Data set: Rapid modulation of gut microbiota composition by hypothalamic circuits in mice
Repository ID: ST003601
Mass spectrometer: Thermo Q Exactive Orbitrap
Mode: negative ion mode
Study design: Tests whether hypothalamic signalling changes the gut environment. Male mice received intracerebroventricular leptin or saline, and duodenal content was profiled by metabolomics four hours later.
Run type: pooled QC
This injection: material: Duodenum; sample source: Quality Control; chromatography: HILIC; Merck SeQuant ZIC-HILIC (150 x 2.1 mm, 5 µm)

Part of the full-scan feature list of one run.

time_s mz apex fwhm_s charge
1481 125.8742 3.3e4 51 -
1484 91.0284 4.4e5 16 -
1484 187.1095 1.1e5 45 -
1484 91.9909 8.5e4 167 -
1484 126.0210 6.4e4 93 -
1484 219.0151 4.5e4 77 -
1487 197.0675 5.0e4 29 -
1490 148.0450 1.6e5 26 -
1490 272.9118 3.6e4 45 -
1490 84.9912 3.2e4 29 -
1493 92.0107 9.9e4 106 -
1493 131.0726 8.3e4 196 -
1493 302.9420 5.6e4 32 -
1493 176.0395 4.8e4 22 -
1493 139.0049 4.5e4 61 -
1493 238.9320 4.2e4 70 -
1493 141.0320 4.2e4 29 -
1493 267.8474 4.1e4 29 -
1493 90.9344 4.0e4 16 -
1493 221.8429 3.9e4 61 -
1497 209.9496 2.0e5 163 -
1497 207.8374 4.7e4 61 -
1497 400.2788 4.4e4 67 -
1497 134.0506 3.6e4 38 -
1497 153.9011 3.4e4 26 -
1500 224.8276 4.1e4 29 -
1503 90.9806 3.8e5 19 -
1503 207.9191 2.1e5 234 -
1503 91.0153 1.2e5 48 -
1503 258.9156 1.0e5 179 -
1503 91.0294 1.0e5 29 -
1503 188.9501 6.7e4 147 -
1503 199.8507 6.0e4 26 -
1503 213.9115 5.4e4 218 -
1503 248.8872 5.3e4 189 -
1503 147.0311 4.4e4 35 -
1503 185.8460 4.4e4 64 -
1503 292.8963 4.0e4 61 -
1503 269.0881 3.9e4 90 -
1503 325.2388 3.5e4 13 -
1503 135.0520 2.6e4 26 -
1506 161.8768 7.1e5 240 -
1506 190.9293 6.2e5 767 -
1506 146.9398 2.4e5 141 -
1506 195.9066 7.5e4 122 -
1506 213.9173 7.5e4 183 -
1506 184.9031 6.1e4 32 -
1506 142.9830 5.8e4 48 -
1506 173.0577 5.2e4 42 -
1506 145.8632 5.1e4 32 -
1506 258.8187 4.2e4 45 -
1506 82.9466 4.2e4 109 -
1510 124.8924 1.0e5 131 -
1510 183.8493 5.0e4 237 -
1513 163.8739 1.1e5 218 -
1513 226.0654 5.7e4 135 -
1513 113.0564 4.3e4 42 -
1513 152.9971 4.0e4 38 -
1513 154.9294 3.6e4 26 -
1513 144.9930 3.2e4 26 -
1516 157.0129 3.2e5 401 -
1516 187.8716 1.0e5 42 -
1516 63.9926 7.6e4 35 -
1516 178.9213 5.2e4 151 -
1516 159.9874 2.8e4 26 -
1519 168.8372 1.2e5 128 -
1519 143.0362 4.7e4 64 -
1519 299.9311 4.2e4 48 -
1519 304.2363 4.0e4 122 -
1522 168.8880 2.7e5 167 -
1522 240.9024 1.3e5 106 -
1522 240.9111 1.0e5 157 -
1522 189.9324 1.0e5 103 -
1522 192.8563 5.0e4 170 -
1522 74.0249 3.4e4 54 -
1526 417.8734 4.4e4 35 -
1529 212.8853 4.8e5 173 -
1529 91.0276 4.4e5 71 -
1529 116.0367 2.5e5 32 -
1529 102.0206 2.3e5 35 -
1529 197.8905 2.0e5 202 -
1529 83.0256 1.5e5 433 -
1529 195.8559 9.9e4 96 -
1529 185.0576 6.6e4 93 -
1529 243.0623 3.5e4 51 -
1532 94.0121 7.1e4 423 -
1532 156.0677 5.9e4 48 -
1532 113.0258 4.8e4 218 -
1532 116.9085 4.7e4 51 -
1532 174.0418 4.2e4 80 -
1535 68.9958 4.0e5 61 -
1535 197.8528 9.3e4 106 -
1535 103.0048 5.8e4 51 -
1538 188.9339 5.6e4 122 -
1542 122.8956 3.2e5 202 -
1542 188.8956 1.4e5 144 -
1542 239.9039 1.3e5 112 -
1542 265.8771 6.2e4 151 -
1542 162.8332 4.9e4 26 -
1542 295.2280 4.7e4 61 -
1542 117.0571 4.3e4 138 -
1542 192.0344 3.8e4 39 -
1542 148.9812 3.6e4 42 -
1542 221.8427 3.4e4 19 -
1545 182.9973 1.6e5 151 -
1545 224.9092 1.4e5 157 -
1545 172.8311 9.9e4 99 -
1545 130.0885 9.2e4 45 -
1545 84.9912 3.7e4 51 -
1545 220.9272 3.5e4 61 -
1545 163.0412 3.4e4 42 -
1545 255.9220 3.3e4 22 -
1548 90.9809 4.6e5 32 -
1548 91.0262 1.5e5 35 -
1548 187.8725 1.2e5 109 -
1548 157.8844 1.0e5 160 -
1548 187.0985 8.9e4 19 -
1548 118.0241 6.3e4 48 -
1548 173.0941 5.4e4 90 -
1548 134.0506 4.2e4 32 -
1548 162.0572 3.9e4 83 -
1548 169.0631 3.5e4 32 -
1551 90.9941 1.3e5 26 -
1551 91.0163 1.0e5 45 -
1551 187.8723 8.9e4 58 -
1551 139.8738 4.2e4 138 -
1551 61.9900 3.6e4 22 -
1551 197.0675 3.3e4 39 -
1554 146.9841 1.1e5 55 -
1554 146.9732 7.5e4 103 -
1554 145.9509 6.6e4 83 -
1554 266.9248 3.5e4 45 -
1554 138.8614 3.5e4 64 -
1558 186.8984 4.7e5 183 -
1558 242.8995 5.0e4 32 -
1558 163.9300 4.3e4 96 -
1558 118.0061 4.1e4 32 -
1558 190.8555 3.8e4 16 -
1558 139.0049 3.4e4 26 -
1558 451.2707 2.7e4 22 -
1561 68.9958 4.8e5 29 -
1561 170.8718 1.8e5 225 -
1561 170.8850 9.1e4 147 -
1561 199.8876 7.2e4 26 -
1561 313.0985 7.0e4 228 -
1561 128.8793 6.6e4 80 -
1561 193.8547 4.2e4 35 -
1561 153.9011 4.2e4 128 -
1561 325.2387 3.0e4 22 -
1561 160.0415 2.2e4 48 -
1564 170.8343 2.0e5 122 -
1567 90.9818 3.1e5 13 -
1567 91.0286 2.9e5 22 -
1567 144.0677 9.7e4 16 -
1567 172.9424 3.5e4 35 -
1567 126.9063 3.1e4 22 -
1570 91.0187 7.4e4 64 -
1570 220.8735 6.8e4 196 -
1570 156.0064 4.0e4 35 -
1574 188.8623 3.7e5 247 -
1574 166.8341 2.0e5 269 -
1574 184.0736 4.1e4 99 -
1574 299.9308 3.8e4 58 -
1574 271.2276 3.2e4 19 -
1577 194.0830 7.9e4 19 -
1577 272.9117 5.3e4 45 -
1577 191.8632 5.2e4 80 -
1577 173.0829 3.0e4 32 -
1580 187.8531 1.0e5 167 -
1583 68.9958 4.6e5 26 -
1583 189.8708 7.8e4 202 -
1583 217.8780 7.0e4 144 -
1583 182.8976 6.4e4 257 -
1583 149.9924 4.3e4 58 -
1583 255.9220 3.8e4 51 -
1586 86.0001 4.0e5 109 -
1586 143.8662 3.0e5 205 -
1586 224.8275 7.8e4 58 -
1586 145.8633 5.7e4 144 -
1586 162.8332 4.9e4 29 -
1586 136.8958 3.9e4 55 -
1586 243.0097 3.8e4 45 -
1586 160.8802 3.3e4 22 -
1590 259.8159 5.5e5 42 -
1590 235.9262 4.8e5 13 -
1590 315.8335 2.1e5 29 -
1590 219.8459 1.9e5 32 -
1590 265.8507 1.9e5 13 -
1590 317.8302 1.7e5 38 -
1590 282.8408 1.4e5 13 -
1590 256.8219 1.3e5 38 -
1590 221.8428 1.1e5 55 -
1590 253.8267 1.1e5 42 -
1590 258.8188 1.1e5 45 -
1590 205.8403 1.1e5 45 -
1590 222.8303 1.0e5 54 -
1590 207.8376 8.5e4 19 -
1590 284.8378 8.3e4 38 -
1590 261.8128 8.2e4 51 -
1590 138.8614 4.1e4 19 -
